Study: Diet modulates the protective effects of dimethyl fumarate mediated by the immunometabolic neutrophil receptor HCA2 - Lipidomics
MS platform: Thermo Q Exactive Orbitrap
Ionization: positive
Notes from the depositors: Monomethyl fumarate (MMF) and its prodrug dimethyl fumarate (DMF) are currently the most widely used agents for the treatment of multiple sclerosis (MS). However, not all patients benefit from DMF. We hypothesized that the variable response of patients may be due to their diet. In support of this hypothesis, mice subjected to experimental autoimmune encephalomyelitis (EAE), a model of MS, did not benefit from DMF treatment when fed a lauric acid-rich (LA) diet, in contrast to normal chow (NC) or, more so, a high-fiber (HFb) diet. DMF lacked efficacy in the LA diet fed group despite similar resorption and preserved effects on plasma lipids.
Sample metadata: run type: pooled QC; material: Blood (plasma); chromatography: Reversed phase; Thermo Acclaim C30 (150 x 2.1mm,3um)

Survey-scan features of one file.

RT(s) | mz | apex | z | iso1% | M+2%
350 | 651.404 | 3.8e5 | - | - | -
350 | 546.353 | 3.5e5 | - | - | -
350 | 816.575 | 3.2e5 | 1 | 59 | -
350 | 833.049 | 2.6e5 | - | - | -
350 | 877.577 | 2.5e5 | 1 | 44 | -
350 | 838.560 | 2.3e5 | 1 | 56 | -
350 | 688.432 | 2.2e5 | - | - | -
350 | 1184.436 | 2.1e5 | - | - | -
350 | 837.551 | 2.1e5 | - | - | -
350 | 818.590 | 2.1e5 | - | - | -
350 | 794.533 | 2.0e5 | - | - | -
350 | 881.072 | 1.9e5 | 2 | 110 | -
350 | 840.576 | 1.8e5 | - | - | -
350 | 1169.761 | 1.8e5 | 3 | 115 | -
353 | 606.449 | 3.5e6 | 1 | 36 | 8
353 | 673.528 | 3.3e6 | 1 | 45 | 8
353 | 338.341 | 2.6e6 | 1 | 21 | -
353 | 695.510 | 2.3e6 | 1 | 38 | -
353 | 675.676 | 1.8e6 | 1 | 45 | -
353 | 628.432 | 1.6e6 | 1 | 35 | -
353 | 916.797 | 8.0e5 | - | - | -
353 | 360.323 | 6.6e5 | - | - | -
353 | 1344.764 | 6.2e5 | 1 | 72 | -
353 | 822.293 | 5.1e5 | 2 | 59 | -
353 | 855.565 | 4.2e5 | 2 | 64 | -
353 | 772.549 | 4.1e5 | 1 | 46 | -
353 | 844.306 | 4.0e5 | 1 | 70 | -
353 | 822.043 | 3.7e5 | - | - | -
353 | 866.320 | 2.8e5 | 2 | 92 | -
353 | 914.343 | 2.5e5 | - | - | -
353 | 1184.771 | 2.2e5 | - | - | -
353 | 957.295 | 1.9e5 | 3 | 217 | -
353 | 926.610 | 1.8e5 | - | - | -
353 | 309.278 | 1.7e5 | - | - | -
355 | 698.473 | 4.7e5 | 1 | 41 | -
355 | 552.483 | 3.4e5 | - | - | -
355 | 913.599 | 3.0e5 | - | - | -
355 | 1366.745 | 2.8e5 | - | - | -
355 | 493.350 | 2.8e5 | - | - | -
355 | 856.321 | 2.1e5 | 2 | 57 | -
355 | 927.944 | 2.1e5 | 3 | 135 | -
355 | 1155.420 | 1.7e5 | - | - | -
357 | 602.415 | 1.3e6 | 1 | 34 | -
357 | 665.496 | 4.3e5 | - | - | -
357 | 845.061 | 2.8e5 | 2 | 69 | -
357 | 995.620 | 2.8e5 | 1 | 71 | -
358 | 580.434 | 6.7e6 | 1 | 33 | 7
358 | 822.542 | 3.6e5 | 2 | 77 | -
360 | 676.491 | 1.8e6 | 1 | 41 | 9
360 | 800.280 | 4.6e5 | 2 | 64 | -
360 | 833.551 | 4.5e5 | 2 | 53 | -
360 | 811.287 | 4.4e5 | 2 | 62 | -
360 | 855.313 | 3.4e5 | 2 | 60 | -
360 | 866.570 | 2.8e5 | 2 | 57 | -
360 | 823.300 | 2.7e5 | 2 | 54 | -
360 | 855.062 | 2.4e5 | - | - | -
360 | 913.268 | 1.8e5 | - | - | -
362 | 726.507 | 1.2e6 | 1 | 46 | 9
362 | 789.274 | 4.4e5 | 2 | 65 | -
362 | 833.300 | 4.4e5 | 2 | 65 | -
362 | 1016.669 | 4.3e5 | - | - | -
362 | 778.267 | 3.9e5 | - | - | -
362 | 508.457 | 3.8e5 | - | - | -
362 | 811.035 | 3.1e5 | 2 | 136 | -
362 | 789.023 | 3.0e5 | 2 | 132 | -
362 | 767.261 | 2.9e5 | - | - | -
362 | 800.029 | 2.6e5 | 2 | 153 | -
362 | 778.016 | 2.1e5 | - | - | -
362 | 767.009 | 1.9e5 | 2 | 145 | -
362 | 756.003 | 1.8e5 | - | - | -
362 | 1111.057 | 1.7e5 | - | - | -
362 | 1052.021 | 1.7e5 | - | - | -
364 | 1031.344 | 3.8e5 | 3 | 160 | -
364 | 1046.019 | 2.7e5 | 3 | 175 | -
364 | 844.809 | 2.3e5 | - | - | -
364 | 1060.694 | 2.1e5 | 3 | 177 | -
365 | 632.465 | 2.3e5 | 1 | 44 | -
365 | 790.282 | 2.2e5 | - | - | -
367 | 1017.003 | 7.0e5 | 1 | 47 | -
367 | 1001.993 | 4.9e5 | 3 | 152 | -
367 | 1017.673 | 4.2e5 | - | - | -
367 | 778.517 | 3.5e5 | 2 | 57 | -
367 | 1032.685 | 3.1e5 | 1 | 44 | -
367 | 1033.022 | 2.7e5 | 1 | 26 | -
367 | 823.570 | 2.1e5 | - | - | -
367 | 1226.809 | 2.1e5 | 1 | 71 | -
367 | 790.028 | 2.0e5 | 2 | 76 | -
367 | 1231.763 | 1.9e5 | 1 | 78 | 33
368 | 1017.338 | 6.2e5 | - | - | -
368 | 1002.997 | 4.2e5 | - | - | -
368 | 778.769 | 2.4e5 | 2 | 63 | -
368 | 475.297 | 2.4e5 | - | - | -
368 | 756.506 | 2.2e5 | 2 | 46 | -
368 | 767.763 | 1.9e5 | 2 | 68 | -
369 | 780.554 | 5.6e5 | 1 | 44 | -
369 | 1033.357 | 2.2e5 | - | - | -
372 | 649.528 | 4.3e5 | 1 | 38 | -
372 | 1018.682 | 2.3e5 | - | - | -
372 | 745.248 | 2.1e5 | 2 | 58 | -
372 | 468.383 | 1.9e5 | - | - | -
374 | 702.507 | 4.6e6 | 1 | 41 | 10
374 | 724.490 | 5.2e5 | 1 | 43 | -
374 | 1018.346 | 3.0e5 | - | - | -
376 | 987.653 | 8.6e5 | 3 | 91 | -
376 | 1002.662 | 6.9e5 | - | - | -
377 | 661.528 | 9.9e5 | 1 | 39 | 9
377 | 683.510 | 3.2e5 | 1 | 35 | -
379 | 606.477 | 2.7e5 | 1 | 41 | -
380 | 1003.334 | 3.6e5 | 3 | 101 | -
380 | 949.632 | 1.7e5 | 1 | 44 | 30
381 | 774.565 | 6.5e5 | 1 | 48 | -
381 | 957.968 | 6.2e5 | 3 | 153 | -
381 | 943.293 | 5.7e5 | 3 | 164 | -
381 | 972.643 | 5.6e5 | 3 | 165 | -
381 | 928.617 | 5.6e5 | 3 | 133 | -
381 | 987.318 | 5.0e5 | 1 | 96 | -
381 | 988.659 | 4.6e5 | 3 | 98 | -
381 | 959.981 | 2.8e5 | - | - | -
381 | 756.254 | 2.5e5 | - | - | -
383 | 852.555 | 2.1e5 | 1 | 63 | -
383 | 725.560 | 2.0e5 | 1 | 42 | -
383 | 585.413 | 1.9e5 | 1 | 44 | -
385 | 850.253 | 1.2e6 | 1 | 82 | 65
385 | 929.621 | 4.1e5 | - | - | -
385 | 929.958 | 2.9e5 | 1 | 43 | -
385 | 706.547 | 1.7e5 | 1 | 42 | -
386 | 929.287 | 6.3e5 | - | - | -
386 | 686.183 | 3.7e5 | 1 | 64 | 50
386 | 944.970 | 3.5e5 | 1 | 30 | -
386 | 1138.758 | 3.1e5 | 1 | 73 | 36
386 | 1159.686 | 2.6e5 | 1 | 81 | 40
386 | 945.306 | 2.4e5 | - | - | -
386 | 1143.711 | 2.2e5 | 1 | 74 | 34
387 | 914.611 | 5.3e5 | - | - | -
387 | 959.646 | 4.2e5 | - | - | -
387 | 1358.782 | 2.6e5 | 1 | 66 | 28
389 | 691.539 | 7.8e5 | 1 | 43 | -
389 | 752.524 | 5.2e5 | 1 | 50 | -
389 | 913.942 | 4.1e5 | 1 | 73 | -
392 | 899.601 | 5.2e5 | 3 | 81 | -
392 | 856.514 | 2.6e5 | 1 | 52 | -
392 | 626.216 | 2.6e5 | 1 | 53 | 34
393 | 576.466 | 7.6e5 | 1 | 34 | -
393 | 620.430 | 4.9e5 | 1 | 36 | -
393 | 598.448 | 2.9e5 | 1 | 34 | -
393 | 930.295 | 2.9e5 | - | - | -
395 | 722.534 | 2.9e5 | - | - | -
396 | 914.277 | 6.2e5 | 1 | 48 | 13
396 | 592.471 | 5.2e5 | 1 | 39 | -
396 | 899.266 | 3.5e5 | 1 | 74 | -
396 | 884.591 | 3.1e5 | 3 | 132 | -
396 | 915.620 | 2.5e5 | - | - | -
396 | 930.631 | 2.4e5 | - | - | -
396 | 900.607 | 1.9e5 | 3 | 81 | -
398 | 935.754 | 3.6e5 | 1 | 59 | 18
398 | 869.915 | 2.5e5 | 3 | 118 | -
398 | 439.378 | 2.0e5 | - | - | -
399 | 479.371 | 3.4e6 | 1 | 31 | 5
399 | 447.345 | 1.8e6 | 1 | 30 | 4
399 | 594.450 | 1.5e6 | 1 | 36 | 8
399 | 828.555 | 1.4e6 | 1 | 51 | 20
399 | 567.439 | 3.2e5 | 1 | 36 | -
399 | 712.535 | 2.4e5 | 1 | 43 | -
399 | 495.345 | 2.2e5 | - | - | -
401 | 717.556 | 1.5e6 | 1 | 43 | 10
401 | 739.538 | 3.7e5 | - | - | -
401 | 616.432 | 2.5e5 | 1 | 35 | -
402 | 562.484 | 1.7e5 | 1 | 42 | -
404 | 620.493 | 3.2e5 | 1 | 46 | -
405 | 566.455 | 8.0e5 | 1 | 30 | 6
405 | 836.575 | 1.7e5 | - | - | -
406 | 469.329 | 1.2e6 | 1 | 31 | 6
406 | 1261.765 | 3.6e5 | 1 | 60 | 30
406 | 1283.748 | 1.9e5 | 1 | 68 | 27
408 | 878.571 | 1.5e6 | 1 | 55 | 18
409 | 832.513 | 5.0e5 | - | - | -
412 | 728.523 | 1.2e6 | 1 | 45 | -
412 | 802.595 | 3.9e5 | - | - | -
412 | 599.428 | 3.6e5 | 1 | 42 | -
412 | 821.228 | 2.2e5 | 3 | 102 | -
412 | 1247.758 | 2.1e5 | 1 | 66 | 30
412 | 855.240 | 1.8e5 | - | - | -
414 | 807.221 | 2.3e5 | - | - | -
416 | 469.365 | 4.2e5 | 1 | 25 | -
416 | 806.886 | 3.7e5 | 1 | 17 | -
416 | 817.643 | 2.7e5 | 1 | 45 | -
416 | 900.555 | 2.1e5 | 1 | 61 | -
416 | 1001.687 | 1.8e5 | 2 | 110 | -
418 | 772.549 | 1.3e6 | 1 | 51 | -
418 | 765.513 | 1.2e6 | 1 | 37 | 9
418 | 868.508 | 4.5e5 | 1 | 54 | -
418 | 512.467 | 3.9e5 | 1 | 39 | -
418 | 638.452 | 3.7e5 | 1 | 34 | 20
418 | 901.488 | 3.4e5 | 1 | 60 | -
418 | 833.500 | 3.2e5 | 1 | 39 | -
418 | 782.503 | 2.8e5 | 1 | 45 | -
418 | 713.499 | 2.5e5 | 1 | 41 | -
418 | 969.475 | 2.4e5 | 1 | 50 | -
418 | 710.517 | 2.4e5 | - | - | -
418 | 657.532 | 2.3e5 | 1 | 44 | -
